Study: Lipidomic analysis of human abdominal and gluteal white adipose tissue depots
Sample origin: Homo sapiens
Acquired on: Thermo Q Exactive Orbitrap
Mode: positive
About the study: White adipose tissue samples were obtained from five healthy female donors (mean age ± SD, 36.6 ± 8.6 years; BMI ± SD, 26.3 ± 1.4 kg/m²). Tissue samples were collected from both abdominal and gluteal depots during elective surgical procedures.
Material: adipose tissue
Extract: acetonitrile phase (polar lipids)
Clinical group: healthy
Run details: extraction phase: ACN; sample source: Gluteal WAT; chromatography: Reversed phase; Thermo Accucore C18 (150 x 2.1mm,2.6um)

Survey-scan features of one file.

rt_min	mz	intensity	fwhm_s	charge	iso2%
32.00	354.895	4.0e5	334	-	-
32.00	313.274	3.5e5	1498	1	-
32.00	251.001	2.9e5	528	-	-
32.00	600.469	1.9e5	829	-	-
32.00	381.226	9.5e4	401	-	-
32.00	633.807	7.0e4	425	-	-
32.00	880.762	6.9e4	66	-	-
32.00	626.538	6.4e4	88	-	-
32.00	336.239	6.3e4	53	-	-
32.00	991.804	6.1e4	24	-	-
32.00	409.273	5.4e4	45	-	-
32.00	726.832	5.1e4	19	-	-
32.00	853.732	5.0e4	24	-	-
32.05	684.805	2.0e5	258	-	-
32.05	659.289	1.8e5	295	-	-
32.05	455.314	1.7e5	528	-	-
32.05	527.436	1.4e5	1284	-	-
32.05	439.383	1.3e5	1302	-	-
32.05	644.496	1.3e5	901	-	-
32.05	489.877	1.1e5	242	-	-
32.05	337.235	1.1e5	483	-	-
32.05	570.438	9.8e4	292	-	-
32.05	550.219	9.4e4	398	-	-
32.05	331.225	6.2e4	19	-	-
32.05	363.172	6.0e4	42	-	-
32.05	395.278	5.8e4	29	-	-
32.05	413.238	5.4e4	48	-	-
32.09	624.932	1.1e5	213	-	-
32.09	293.174	9.7e4	395	-	-
32.09	615.487	8.7e4	1122	-	-
32.09	537.396	6.3e4	24	-	-
32.09	1024.741	5.9e4	35	-	-
32.09	285.132	5.1e4	21	-	-
32.13	442.302	2.2e5	646	-	-
32.13	267.172	1.5e5	1278	-	-
32.13	313.366	1.5e5	1286	-	-
32.13	439.873	1.1e5	810	-	-
32.18	385.155	1.9e5	625	-	-
32.18	401.218	1.2e5	550	-	-
32.18	522.386	9.3e4	345	-	-
32.22	750.795	2.5e5	252	-	-
32.22	752.792	1.7e5	236	-	-
32.22	571.462	1.2e5	1076	-	-
32.22	364.343	1.1e5	1262	-	-
32.22	282.280	6.1e4	66	-	-
32.27	291.254	1.9e5	1222	-	-
32.27	552.198	9.6e4	1259	-	-
32.27	614.903	7.1e4	151	-	-
32.27	1090.732	6.7e4	16	-	-
32.27	298.246	5.9e4	24	-	-
32.27	409.257	5.6e4	27	-	-
32.31	546.833	3.7e5	425	-	-
32.31	616.817	2.3e5	305	-	-
32.31	450.897	9.5e4	231	-	-
32.31	956.756	9.2e4	207	-	-
32.31	839.753	8.9e4	735	-	-
32.31	426.219	7.9e4	628	-	-
32.31	255.196	5.7e4	72	-	-
32.35	480.842	2.6e5	486	-	-
32.35	251.163	9.2e4	486	-	-
32.35	353.231	7.0e4	77	-	-
32.35	414.851	5.4e4	16	-	-
32.35	473.325	5.3e4	19	-	-
32.40	682.807	3.2e5	271	-	-
32.40	488.957	1.7e5	258	-	-
32.40	845.801	1.3e5	220	-	-
32.40	319.285	1.0e5	1265	-	-
32.40	371.885	5.8e4	19	-	-
32.44	469.330	2.5e5	703	-	-
32.44	886.769	1.6e5	178	-	-
32.44	892.797	1.2e5	651	-	-
32.44	575.849	9.6e4	316	-	-
32.44	333.301	8.8e4	1244	-	-
32.44	453.399	8.6e4	678	-	-
32.44	660.292	7.7e4	106	-	-
32.44	629.556	7.3e4	48	-	-
32.44	711.824	7.1e4	56	-	-
32.44	335.256	6.0e4	19	-	-
32.44	803.544	5.6e4	13	-	-
32.49	422.883	5.5e5	295	-	-
32.49	505.864	2.6e5	1068	-	-
32.49	573.852	2.6e5	955	-	-
32.49	641.839	2.2e5	300	-	-
32.49	569.435	2.2e5	300	-	-
32.49	709.826	1.9e5	244	-	-
32.49	777.814	1.6e5	228	-	-
32.49	507.860	9.6e4	451	-	-
32.49	518.885	7.7e4	210	-	-
32.49	283.227	7.4e4	990	-	-
32.49	726.832	6.0e4	13	-	-
32.53	348.991	2.1e5	464	-	-
32.53	350.988	2.1e5	494	-	-
32.53	311.930	2.1e5	1097	-	-
32.53	479.263	1.3e5	260	-	-
32.53	421.889	1.2e5	244	-	-
32.53	913.788	1.1e5	183	-	-
32.53	258.137	1.0e5	345	-	-
32.53	270.316	5.9e4	27	-	-
32.53	1049.763	5.7e4	16	-	-
32.58	583.880	5.8e5	72	-	-
